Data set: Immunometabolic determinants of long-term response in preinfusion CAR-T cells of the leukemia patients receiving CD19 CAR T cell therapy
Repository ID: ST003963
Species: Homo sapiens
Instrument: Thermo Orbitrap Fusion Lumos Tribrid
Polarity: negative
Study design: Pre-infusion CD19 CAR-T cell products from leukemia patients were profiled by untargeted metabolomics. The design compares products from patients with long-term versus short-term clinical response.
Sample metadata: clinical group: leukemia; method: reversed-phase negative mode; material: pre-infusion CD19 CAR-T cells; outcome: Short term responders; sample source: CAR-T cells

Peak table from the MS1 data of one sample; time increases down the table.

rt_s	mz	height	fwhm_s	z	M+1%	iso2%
36	352.854	1.4e6	30	1	9	-
40	116.929	7.0e6	36	-	-	-
40	145.931	1.7e6	39	-	-	-
40	117.929	8.7e5	35	1	9	-
43	261.851	7.8e5	29	-	-	-
44	144.924	4.4e5	26	1	12	-
45	173.926	6.3e5	22	-	-	-
45	129.936	5.4e5	22	-	-	-
47	304.909	5.7e5	6	1	19	-
48	386.940	6.9e5	5	-	-	-
48	158.979	6.7e6	7	1	12	15
48	272.959	4.0e6	5	1	27	26
48	275.906	1.7e6	6	-	-	-
48	130.984	1.5e6	6	1	2	14
48	288.937	9.0e5	5	1	15	14
48	389.887	7.1e5	5	1	35	30
48	230.909	5.4e5	6	1	23	15
48	402.917	4.2e5	5	1	28	28
49	174.956	1.6e6	7	1	3	-
49	115.921	7.6e5	18	-	-	-
50	408.934	7.2e5	2	-	-	-
50	411.882	5.4e5	2	-	-	-
50	476.922	5.0e5	3	-	-	-
51	226.966	2.6e6	3	1	13	15
51	294.954	2.2e6	3	1	14	12
51	362.942	3.8e6	3	1	18	13
51	566.904	1.7e6	3	1	22	15
51	430.929	1.5e6	3	1	18	-
51	634.892	1.3e6	3	1	27	18
51	498.917	1.3e6	3	1	27	16
51	702.879	1.1e6	3	1	30	18
51	439.889	8.7e5	4	-	-	-
51	371.902	7.9e5	4	-	-	-
51	770.867	7.4e5	3	1	25	-
51	394.891	7.2e5	5	-	-	-
51	507.877	6.6e5	3	-	-	-
51	365.888	5.8e5	4	-	-	-
51	838.854	5.4e5	3	-	-	-
51	342.873	4.9e5	3	-	-	-
51	582.881	4.8e5	3	-	-	-
51	446.906	4.5e5	3	-	-	-
51	514.894	4.5e5	3	-	-	-
51	546.836	4.3e5	4	-	-	-
52	781.864	5.6e5	3	-	-	-
52	747.871	4.9e5	3	1	40	-
52	849.852	4.8e5	3	-	-	-
52	815.859	4.6e5	3	1	35	-
52	178.291	4.9e5	8	-	-	-
53	202.058	1.4e6	4	-	-	-
54	1268.775	1.4e6	4	1	23	-
54	1234.780	1.4e6	2	-	-	-
54	202.052	1.3e6	4	-	-	-
54	895.345	1.3e6	3	-	-	-
54	201.682	1.0e6	2	-	-	-
54	733.363	7.3e5	3	-	-	-
54	1370.755	7.2e5	3	-	-	-
54	1344.750	7.1e5	2	1	43	-
54	1284.749	6.3e5	3	1	38	-
54	1092.800	6.1e5	3	-	-	-
54	1182.768	5.6e5	2	-	-	-
54	1206.111	5.4e5	2	-	-	-
54	1039.308	5.4e5	3	-	-	-
54	1002.149	5.1e5	3	-	-	-
54	1250.757	5.1e5	3	1	71	-
54	706.854	4.9e5	3	-	-	-
54	1110.137	4.8e5	2	-	-	-
54	1277.264	4.6e5	2	-	-	-
54	1243.272	4.5e5	2	-	-	-
55	588.899	3.4e7	5	1	9	4
55	452.924	3.3e7	5	1	7	3
55	520.911	3.3e7	5	1	9	4
55	656.886	2.2e7	5	1	11	4
55	724.874	2.0e7	4	1	13	4
55	792.862	1.6e7	4	1	14	3
55	860.849	1.1e7	4	1	15	4
55	928.837	7.0e6	4	1	16	-
55	758.868	6.5e6	3	1	13	-
55	826.856	5.6e6	3	1	12	-
55	604.873	5.3e6	5	1	11	9
55	996.824	4.7e6	3	1	20	-
55	690.880	4.5e6	3	1	13	-
55	894.843	4.3e6	3	1	14	-
55	740.848	4.0e6	4	1	18	12
55	672.861	4.0e6	5	1	14	11
55	962.830	3.5e6	3	1	14	-
55	766.855	3.5e6	3	1	17	-
55	1064.812	3.5e6	3	1	19	-
55	808.836	3.5e6	3	1	21	-
55	800.849	3.2e6	3	-	-	-
55	834.843	3.1e6	3	1	22	-
55	936.824	2.8e6	3	1	24	-
55	868.836	2.7e6	3	1	25	-
55	902.830	2.7e6	3	-	-	-
55	1132.800	2.7e6	3	1	20	-
55	732.861	2.5e6	3	-	-	-
55	1030.818	2.5e6	3	1	24	-
55	876.823	2.4e6	3	-	-	-
55	970.818	2.1e6	3	1	28	-
55	944.811	2.1e6	3	-	-	-
55	698.868	2.1e6	4	1	27	-
55	1098.805	1.9e6	3	1	26	-
55	1200.787	1.8e6	3	1	18	-
55	793.364	1.8e6	3	2	121	-
55	1004.812	1.8e6	3	1	28	-
55	827.357	1.7e6	3	-	-	-
55	759.370	1.6e6	4	2	49	-
55	1038.806	1.6e6	3	-	-	-
55	725.376	1.5e6	3	-	-	-
55	400.910	1.5e6	5	-	-	-
55	1012.798	1.4e6	3	-	-	-
55	134.047	1.4e6	8	-	-	-
55	861.351	1.4e6	3	2	112	-
55	1166.793	1.4e6	3	1	27	-
55	1174.780	1.4e6	3	-	-	-
55	1106.793	1.4e6	3	-	-	-
55	963.332	1.4e6	3	-	-	-
55	929.339	1.3e6	3	2	83	-
55	691.382	1.3e6	4	2	46	-
55	1072.800	1.3e6	3	1	34	-
55	664.874	1.2e6	3	-	-	-
55	767.357	1.2e6	3	2	50	-
55	1080.786	1.1e6	3	-	-	-
55	622.893	1.1e6	4	-	-	-
55	997.326	1.0e6	3	2	94	-
55	1302.768	1.0e6	3	1	22	-
55	1242.768	1.0e6	3	-	-	-
55	1336.763	1.0e6	3	1	31	-
55	1140.786	9.7e5	3	1	44	-
55	869.339	9.4e5	3	2	73	-
55	774.842	9.2e5	3	-	-	-
55	937.326	9.0e5	3	2	75	-
55	1276.762	8.8e5	3	-	-	-
55	1031.320	8.7e5	3	2	67	-
55	842.830	8.7e5	3	1	26	-
55	801.351	8.7e5	3	-	-	-
55	835.345	8.6e5	3	2	77	-
55	201.352	8.6e5	6	-	-	-
55	903.332	8.3e5	3	-	-	-
55	1310.755	7.7e5	3	-	-	-
55	1099.308	7.4e5	3	2	67	-
55	910.817	7.4e5	3	1	65	-
55	1047.475	7.3e5	2	-	-	-
55	971.319	7.1e5	3	2	81	-
55	1216.761	7.0e5	3	1	40	-
55	657.389	6.6e5	3	-	-	-
55	1019.488	6.4e5	2	-	-	-
55	1138.124	6.3e5	2	-	-	-
55	1115.463	6.2e5	3	-	-	-
55	1404.751	6.1e5	2	-	-	-
55	178.294	6.1e5	7	-	-	-
55	1046.793	6.0e5	2	1	65	-
55	1160.787	5.9e5	2	-	-	-
55	1438.741	5.9e5	2	-	-	-
55	1378.744	5.8e5	2	-	-	-
55	1005.314	5.7e5	3	2	89	-
55	1133.302	5.7e5	3	2	94	-
55	314.933	5.7e5	4	-	-	-
55	1269.277	5.5e5	2	-	-	-
55	1166.112	5.3e5	2	-	-	-
55	630.882	5.2e5	4	-	-	-
55	1114.781	5.1e5	2	1	85	-
55	1073.301	5.1e5	3	2	88	-
55	1352.739	5.0e5	3	-	-	-
55	699.370	5.0e5	4	2	112	-
55	1107.294	4.9e5	3	-	-	-
55	1120.787	4.7e5	2	-	-	-
55	1030.138	4.7e5	2	-	-	-
55	1235.282	4.6e5	3	-	-	-
55	1175.282	4.6e5	3	-	-	-
55	1143.449	4.6e5	2	-	-	-
55	1024.810	4.5e5	3	-	-	-
55	1161.122	4.4e5	3	-	-	-
55	1209.276	4.3e5	3	2	91	-
55	1167.295	4.3e5	3	2	87	-
55	316.948	3.1e7	5	1	5	2
55	248.961	2.9e7	5	1	4	-
55	384.936	2.8e7	5	1	7	3
55	112.986	2.6e7	5	1	2	1
55	202.090	7.6e6	6	-	-	-
55	180.973	6.7e6	5	-	-	-
55	536.885	5.0e6	4	-	-	-
55	468.897	3.8e6	4	1	6	6
55	332.923	1.0e6	5	-	-	-
55	538.885	5.0e5	3	-	-	-
55	264.935	4.8e5	3	-	-	-
56	390.902	7.7e6	2	-	-	-
56	458.889	6.8e6	2	-	-	-
56	526.877	5.7e6	2	-	-	-
56	202.045	1.7e6	5	-	-	-
56	202.102	1.3e6	5	-	-	-
56	719.859	5.9e5	2	-	-	-
56	254.927	9.8e6	2	-	-	-
56	322.914	7.9e6	2	-	-	-
56	164.957	7.4e6	2	-	-	-
56	202.060	6.2e6	3	-	-	-
56	510.882	6.0e6	2	-	-	-
56	442.894	5.5e6	2	-	-	-
56	374.907	4.9e6	2	-	-	-
56	578.869	4.2e6	2	-	-	-
56	202.100	3.3e6	5	-	-	-
